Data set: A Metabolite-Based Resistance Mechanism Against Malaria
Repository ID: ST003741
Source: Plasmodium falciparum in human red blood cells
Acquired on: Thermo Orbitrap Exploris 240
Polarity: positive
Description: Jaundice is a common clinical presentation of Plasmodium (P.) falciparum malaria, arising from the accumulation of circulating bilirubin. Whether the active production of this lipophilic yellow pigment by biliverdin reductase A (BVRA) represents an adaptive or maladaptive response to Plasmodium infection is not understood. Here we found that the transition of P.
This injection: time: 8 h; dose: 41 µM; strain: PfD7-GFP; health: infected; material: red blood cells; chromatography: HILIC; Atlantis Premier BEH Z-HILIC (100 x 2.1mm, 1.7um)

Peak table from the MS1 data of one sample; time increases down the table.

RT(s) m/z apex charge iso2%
942 796.5260 2.5e5 - -
942 795.9474 2.4e5 - -
942 835.2699 1.3e5 - -
943 799.6322 4.7e5 - -
943 839.5543 3.7e5 - -
943 799.9438 3.2e5 - -
943 892.2337 2.0e5 - -
943 795.5786 1.9e5 - -
943 487.2124 1.8e5 - -
943 755.0990 1.6e5 - -
944 838.3296 3.1e5 - -
944 795.4729 3.0e5 - -
944 802.3663 2.8e5 1 -
944 892.3516 2.8e5 - -
944 843.9991 2.7e5 - -
944 794.1023 2.7e5 1 -
944 850.4477 2.5e5 - -
944 887.1128 2.5e5 - -
944 888.8803 1.9e5 - -
944 793.9452 1.9e5 - -
944 894.5247 1.6e5 - -
945 840.8312 3.4e5 - -
945 797.9473 3.2e5 - -
945 844.0542 2.7e5 - -
945 688.5013 2.6e5 - -
945 799.8381 2.5e5 - -
945 802.3135 2.4e5 - -
945 847.1632 2.1e5 - -
945 796.5786 2.1e5 - -
945 795.2079 1.4e5 - -
946 723.1919 4.0e5 - -
946 891.9391 3.4e5 - -
946 794.9462 3.0e5 - -
946 836.7199 2.9e5 - -
946 797.8937 2.9e5 - -
946 796.0004 2.6e5 - -
946 798.6844 2.0e5 - -
946 805.7394 1.8e5 - -
946 850.6148 1.2e5 - -
946 838.1073 5.1e5 - -
946 838.2758 3.9e5 - -
946 894.1728 2.9e5 - -
946 894.4664 2.8e5 - -
946 858.2256 2.5e5 - -
946 887.6439 2.3e5 - -
946 846.9977 1.9e5 - -
947 840.6100 5.5e5 - -
947 840.2202 4.8e5 - -
947 888.2324 4.5e5 - -
947 850.2808 3.8e5 - -
947 891.7049 3.6e5 - -
947 843.1622 3.4e5 - -
947 896.5848 3.3e5 - -
947 885.4089 3.2e5 - -
947 839.1642 3.2e5 3 -
947 799.9972 3.1e5 - -
947 843.0550 3.1e5 3 -
947 887.4654 2.9e5 - -
947 837.1633 2.6e5 - -
947 755.1485 2.4e5 - -
947 797.6840 2.0e5 - -
947 858.1141 2.0e5 - -
948 840.6661 5.6e5 3 -
948 837.9963 5.2e5 - -
948 889.5861 4.5e5 - -
948 794.7876 4.4e5 - -
948 721.4297 4.3e5 - -
948 887.2304 4.0e5 - -
948 888.3504 3.9e5 - -
948 800.0502 3.9e5 - -
948 894.2297 3.7e5 - -
948 756.3495 3.7e5 - -
948 892.9969 3.5e5 - -
948 170.1171 3.0e5 - -
948 889.5266 3.0e5 - -
948 886.4679 2.9e5 - -
948 857.1672 2.9e5 - -
948 779.7912 2.8e5 - -
948 795.3145 2.7e5 - -
948 756.6499 2.5e5 - -
948 887.2897 2.3e5 - -
948 93.4635 2.2e5 - -
948 503.3179 2.1e5 - -
948 840.0521 2.0e5 - -
948 756.8000 1.8e5 - -
948 847.0524 1.7e5 - -
948 794.4736 1.5e5 - -
949 882.4638 5.3e5 - -
949 888.0559 5.1e5 1 -
949 796.2101 4.9e5 - -
949 838.8865 4.9e5 - -
949 850.5029 4.7e5 - -
949 850.2244 4.7e5 - -
949 893.4701 4.7e5 - -
949 798.4205 4.6e5 - -
949 892.9387 4.0e5 - -
949 857.5680 3.7e5 - -
949 896.5239 3.3e5 - -
949 885.6310 3.2e5 - -
949 477.2503 3.0e5 - -
